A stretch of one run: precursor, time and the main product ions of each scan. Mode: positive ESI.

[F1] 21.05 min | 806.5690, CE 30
{"mass": [728.758, 433.462, 184.074, 171.139], "ab": [52, 45, 100, 46]}

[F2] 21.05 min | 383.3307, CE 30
{"mass": [383.332, 272.688, 101.228, 92.137, 68.715, 54.733], "ab": [100, 28, 23, 26, 25, 23]}

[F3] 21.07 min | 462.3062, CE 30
{"mass": [345.548, 322.833, 111.689, 93.671, 88.112, 53.812], "ab": [64, 56, 58, 63, 100, 59]}

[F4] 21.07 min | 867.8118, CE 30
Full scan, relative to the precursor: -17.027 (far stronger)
{"mass": [686.878, 579.964, 464.015, 419.933, 312.032, 185.157], "ab": [95, 94, 100, 98, 97, 96]}

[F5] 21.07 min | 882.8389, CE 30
{"mass": [270.128], "ab": [100]}

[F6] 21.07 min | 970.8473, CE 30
{"mass": [188.741, 163.605, 102.128], "ab": [83, 77, 100]}

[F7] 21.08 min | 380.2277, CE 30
{"mass": [107.309, 64.098, 58.248, 57.171], "ab": [94, 89, 90, 100]}

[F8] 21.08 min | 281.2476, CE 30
{"mass": [264.496, 163.528, 158.275, 110.672, 84.194], "ab": [86, 100, 84, 89, 92]}

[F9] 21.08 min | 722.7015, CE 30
{"mass": [711.648, 499.075, 186.421], "ab": [100, 81, 80]}

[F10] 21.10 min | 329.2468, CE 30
{"mass": [102.128, 92.185, 88.112], "ab": [100, 17, 25]}

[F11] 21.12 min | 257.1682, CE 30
{"mass": [257.169, 236.647, 207.964, 201.605, 148.640, 81.709, 74.960, 73.842, 71.418, 56.234], "ab": [100, 29, 25, 26, 26, 26, 26, 28, 27, 26]}

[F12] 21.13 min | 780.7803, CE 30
{"mass": [732.842, 184.074, 180.175, 118.122, 88.112], "ab": [58, 80, 57, 100, 91]}

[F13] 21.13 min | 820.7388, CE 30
{"mass": [184.074, 110.959, 102.892, 89.289], "ab": [100, 64, 62, 59]}

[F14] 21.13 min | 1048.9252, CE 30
{"mass": [256.473, 230.491, 189.884, 118.485, 116.613], "ab": [94, 100, 87, 89, 78]}

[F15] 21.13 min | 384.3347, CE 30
{"mass": [382.727, 171.847, 156.808, 138.871], "ab": [91, 93, 93, 100]}

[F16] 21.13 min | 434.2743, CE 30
{"mass": [290.325, 201.794, 155.892, 136.891, 102.128, 88.112], "ab": [86, 74, 84, 68, 98, 100]}

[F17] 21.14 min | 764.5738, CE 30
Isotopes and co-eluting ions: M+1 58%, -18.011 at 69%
{"mass": [583.412, 324.062, 107.960, 102.128], "ab": [5, 4, 4, 100]}

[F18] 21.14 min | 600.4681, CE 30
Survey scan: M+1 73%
{"mass": [449.022, 177.112, 133.086, 102.127, 89.059], "ab": [18, 23, 80, 28, 100]}

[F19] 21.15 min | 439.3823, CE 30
{"mass": [106.058, 81.969, 63.989, 50.918], "ab": [93, 95, 100, 99]}

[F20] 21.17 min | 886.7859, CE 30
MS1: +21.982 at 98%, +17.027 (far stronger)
{"mass": [886.794, 604.531, 603.538, 601.516, 212.101, 137.133, 135.117, 109.101, 95.085], "ab": [100, 35, 58, 33, 29, 41, 38, 45, 57]}

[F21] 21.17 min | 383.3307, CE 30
{"mass": [383.330, 379.490, 254.302, 182.733, 115.214, 112.570, 65.441, 65.331, 62.818], "ab": [100, 28, 27, 26, 26, 26, 23, 28, 28]}

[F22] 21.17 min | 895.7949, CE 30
{"mass": [854.379, 610.501, 532.464, 325.274, 109.102], "ab": [66, 100, 64, 85, 77]}

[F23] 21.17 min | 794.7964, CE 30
{"mass": [184.074, 132.138], "ab": [100, 81]}

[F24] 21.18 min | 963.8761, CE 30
{"mass": [620.590, 343.379, 103.131, 102.127], "ab": [8, 7, 35, 100]}

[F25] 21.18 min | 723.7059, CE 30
{"mass": [710.824, 674.764, 506.727, 288.075, 285.897, 272.777, 215.075, 192.892], "ab": [100, 97, 90, 93, 91, 84, 88, 90]}

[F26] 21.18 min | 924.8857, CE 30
{"mass": [917.282, 489.253, 394.995, 391.951, 380.391, 319.680, 307.197, 184.852, 102.128], "ab": [26, 21, 22, 22, 29, 24, 26, 22, 100]}

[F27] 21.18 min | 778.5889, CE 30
{"mass": [374.825, 304.776, 123.869, 116.143, 99.083], "ab": [24, 24, 27, 100, 24]}

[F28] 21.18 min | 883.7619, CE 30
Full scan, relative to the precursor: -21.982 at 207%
{"mass": [883.764, 748.478, 390.097, 366.170, 355.925, 294.100, 218.051, 186.994, 158.158], "ab": [100, 25, 28, 22, 23, 22, 25, 24, 23]}

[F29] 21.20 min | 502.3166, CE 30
{"mass": [229.449, 123.088, 102.251, 102.127, 98.672, 88.112, 78.614], "ab": [20, 19, 22, 26, 19, 100, 22]}

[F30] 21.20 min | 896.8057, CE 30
{"mass": [577.560, 547.451, 357.859, 286.782, 250.253, 113.046], "ab": [100, 54, 51, 51, 65, 49]}

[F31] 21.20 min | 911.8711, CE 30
{"mass": [638.837, 627.535, 289.254], "ab": [48, 100, 74]}

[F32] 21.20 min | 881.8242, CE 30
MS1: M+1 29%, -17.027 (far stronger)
{"mass": [585.280, 474.759, 457.890, 365.850, 168.029, 134.113], "ab": [100, 84, 87, 83, 86, 80]}

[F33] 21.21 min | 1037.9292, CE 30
{"mass": [416.562, 362.887], "ab": [100, 99]}

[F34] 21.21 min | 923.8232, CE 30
{"mass": [653.625, 501.572, 238.190, 102.128], "ab": [16, 15, 12, 100]}

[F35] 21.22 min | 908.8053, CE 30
{"mass": [623.509, 612.506, 611.509, 604.533, 536.559, 136.831, 121.101, 102.127, 100.976, 95.085], "ab": [72, 100, 58, 62, 53, 48, 50, 78, 81, 68]}

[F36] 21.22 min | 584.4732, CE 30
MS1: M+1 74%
{"mass": [271.254, 177.113, 133.086, 89.060], "ab": [21, 29, 64, 100]}

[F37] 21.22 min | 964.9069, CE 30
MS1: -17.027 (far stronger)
{"mass": [604.786, 117.147, 105.979, 102.128], "ab": [65, 54, 53, 100]}

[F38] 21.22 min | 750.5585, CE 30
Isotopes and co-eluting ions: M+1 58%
{"mass": [722.073, 333.223, 132.965, 88.112], "ab": [9, 7, 7, 100]}

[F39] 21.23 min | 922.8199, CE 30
{"mass": [866.743, 473.450, 347.269, 341.918, 257.016, 124.026, 102.127], "ab": [9, 10, 9, 9, 10, 8, 100]}

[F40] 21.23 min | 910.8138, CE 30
{"mass": [104.929, 95.086], "ab": [85, 100]}

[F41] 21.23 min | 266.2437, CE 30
{"mass": [215.440, 133.363, 116.143, 104.699, 102.127, 74.502, 72.260, 58.536], "ab": [4, 3, 7, 3, 100, 4, 4, 3]}

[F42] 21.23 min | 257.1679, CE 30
{"mass": [257.169, 229.315, 61.334, 51.785], "ab": [100, 27, 28, 28]}

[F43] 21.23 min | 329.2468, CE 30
{"mass": [302.459, 301.007, 138.240, 123.659, 102.127, 88.112], "ab": [19, 18, 18, 21, 100, 30]}

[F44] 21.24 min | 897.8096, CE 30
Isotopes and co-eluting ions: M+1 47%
{"mass": [884.746, 612.514, 250.253], "ab": [53, 100, 52]}

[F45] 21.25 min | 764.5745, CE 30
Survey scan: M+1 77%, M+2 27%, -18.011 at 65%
{"mass": [704.639, 285.203, 264.123, 103.131, 102.127], "ab": [10, 9, 11, 15, 100]}

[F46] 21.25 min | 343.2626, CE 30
{"mass": [227.525, 102.128, 85.414, 68.456, 57.055], "ab": [21, 100, 20, 26, 21]}

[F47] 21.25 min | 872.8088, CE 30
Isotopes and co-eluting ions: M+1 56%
{"mass": [839.675, 575.509, 154.689, 99.205, 98.422, 94.363], "ab": [83, 100, 98, 85, 78, 94]}

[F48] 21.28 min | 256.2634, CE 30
{"mass": [256.264, 179.564, 137.342, 87.825, 84.602, 61.957], "ab": [100, 12, 10, 12, 11, 12]}

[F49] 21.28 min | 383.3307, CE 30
{"mass": [383.330, 368.581, 189.716, 105.498, 102.504, 86.761, 52.458], "ab": [100, 16, 16, 15, 15, 14, 14]}

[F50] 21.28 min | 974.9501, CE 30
{"mass": [102.128], "ab": [100]}

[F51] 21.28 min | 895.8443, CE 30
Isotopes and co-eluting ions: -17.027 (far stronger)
{"mass": [816.333, 617.551, 603.536, 585.366, 398.246, 162.992, 149.133, 135.118, 95.086], "ab": [41, 100, 66, 37, 41, 44, 60, 68, 67]}

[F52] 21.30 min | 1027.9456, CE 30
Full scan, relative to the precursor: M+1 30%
{"mass": [916.912, 446.110, 352.985, 153.836], "ab": [84, 89, 86, 100]}

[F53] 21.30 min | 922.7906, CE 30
{"mass": [922.793, 640.533, 637.520, 604.545, 102.128], "ab": [100, 12, 13, 9, 39]}

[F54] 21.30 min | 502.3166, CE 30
{"mass": [138.998, 102.128, 88.112], "ab": [15, 28, 100]}

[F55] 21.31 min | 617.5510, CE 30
{"mass": [617.549, 297.036, 279.268, 220.940, 149.132, 135.117, 121.101, 111.117, 109.101, 97.101, 95.086, 83.085, 81.070, 69.070, 67.054], "ab": [100, 10, 11, 9, 17, 10, 12, 21, 25, 29, 32, 35, 21, 27, 10]}

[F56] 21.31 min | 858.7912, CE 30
{"mass": [794.072, 205.435], "ab": [77, 100]}

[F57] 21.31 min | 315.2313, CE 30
{"mass": [283.841, 182.775, 180.602, 176.741, 143.228, 132.263, 88.112, 82.268, 63.682], "ab": [27, 20, 24, 19, 21, 21, 100, 21, 20]}

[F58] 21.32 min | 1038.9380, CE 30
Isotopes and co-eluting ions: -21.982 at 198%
{"mass": [166.642, 155.926], "ab": [100, 99]}

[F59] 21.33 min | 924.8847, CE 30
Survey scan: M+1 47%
{"mass": [833.602, 216.528, 141.036, 101.225], "ab": [98, 100, 97, 86]}

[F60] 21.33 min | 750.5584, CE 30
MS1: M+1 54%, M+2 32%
{"mass": [130.853, 107.403, 100.814, 88.112], "ab": [6, 5, 6, 100]}

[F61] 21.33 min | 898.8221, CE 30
{"mass": [631.563, 617.544, 615.540, 607.696, 603.533, 414.980, 297.205, 279.268, 149.134, 135.116, 123.117, 121.101, 109.101, 107.085, 97.101, 95.086], "ab": [46, 46, 58, 31, 100, 29, 30, 34, 49, 36, 38, 48, 79, 32, 51, 79]}

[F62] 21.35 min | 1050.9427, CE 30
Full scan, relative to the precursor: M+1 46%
{"mass": [932.678, 852.107, 683.668, 255.618, 163.395], "ab": [100, 97, 97, 89, 90]}

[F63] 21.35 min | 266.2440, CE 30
{"mass": [170.862, 136.993, 116.143, 102.128], "ab": [3, 3, 5, 100]}

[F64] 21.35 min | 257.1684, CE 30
{"mass": [257.167, 248.379, 117.494, 93.011, 91.161, 81.223, 52.306], "ab": [100, 16, 14, 16, 15, 13, 13]}

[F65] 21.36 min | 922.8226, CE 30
{"mass": [637.510, 622.581, 621.571, 606.548, 594.542, 472.718, 369.097, 324.807], "ab": [100, 72, 72, 58, 84, 56, 63, 61]}

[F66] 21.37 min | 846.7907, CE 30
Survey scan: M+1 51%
{"mass": [575.491, 561.487, 154.979, 134.784, 117.466, 89.323], "ab": [47, 100, 38, 38, 38, 36]}

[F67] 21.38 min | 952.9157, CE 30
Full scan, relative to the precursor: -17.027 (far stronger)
{"mass": [726.676, 106.684, 105.289, 102.128], "ab": [56, 57, 52, 100]}

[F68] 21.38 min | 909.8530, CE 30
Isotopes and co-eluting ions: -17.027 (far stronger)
{"mass": [866.995, 605.798, 591.523, 209.849, 106.899, 96.001], "ab": [97, 85, 100, 81, 93, 80]}

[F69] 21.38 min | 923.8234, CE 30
{"mass": [752.722, 642.091, 183.199], "ab": [92, 100, 97]}

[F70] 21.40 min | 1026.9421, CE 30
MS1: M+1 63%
{"mass": [1018.489, 536.139, 474.848, 184.123, 164.808], "ab": [80, 74, 79, 100, 78]}

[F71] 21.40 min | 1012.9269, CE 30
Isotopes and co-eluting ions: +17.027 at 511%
{"mass": [501.051, 286.847, 153.890, 139.771, 129.560, 123.387], "ab": [93, 100, 94, 87, 91, 93]}

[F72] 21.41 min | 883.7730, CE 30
{"mass": [883.778, 701.833, 337.662, 200.929, 109.101], "ab": [100, 24, 25, 21, 24]}

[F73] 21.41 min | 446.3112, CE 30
{"mass": [381.071, 356.032, 88.112, 71.916], "ab": [45, 43, 100, 43]}

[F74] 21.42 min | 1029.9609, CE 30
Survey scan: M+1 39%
{"mass": [976.483, 471.979, 304.069, 186.055], "ab": [100, 71, 73, 73]}

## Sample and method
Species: Caenorhabditis elegans
MS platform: Thermo Orbitrap ID-X Tribrid
Run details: medium: NGM plates with OP50, 51 mM NaCl; time: day 1 adult; genotype: wild type; method: positive mode lipidomics, C18; material: whole worms (day 1 adults); chromatography: Reversed phase; Thermo Accucore Vanquish C18+ UHPLC (100 x 2.1mm, 1.5um)
Project: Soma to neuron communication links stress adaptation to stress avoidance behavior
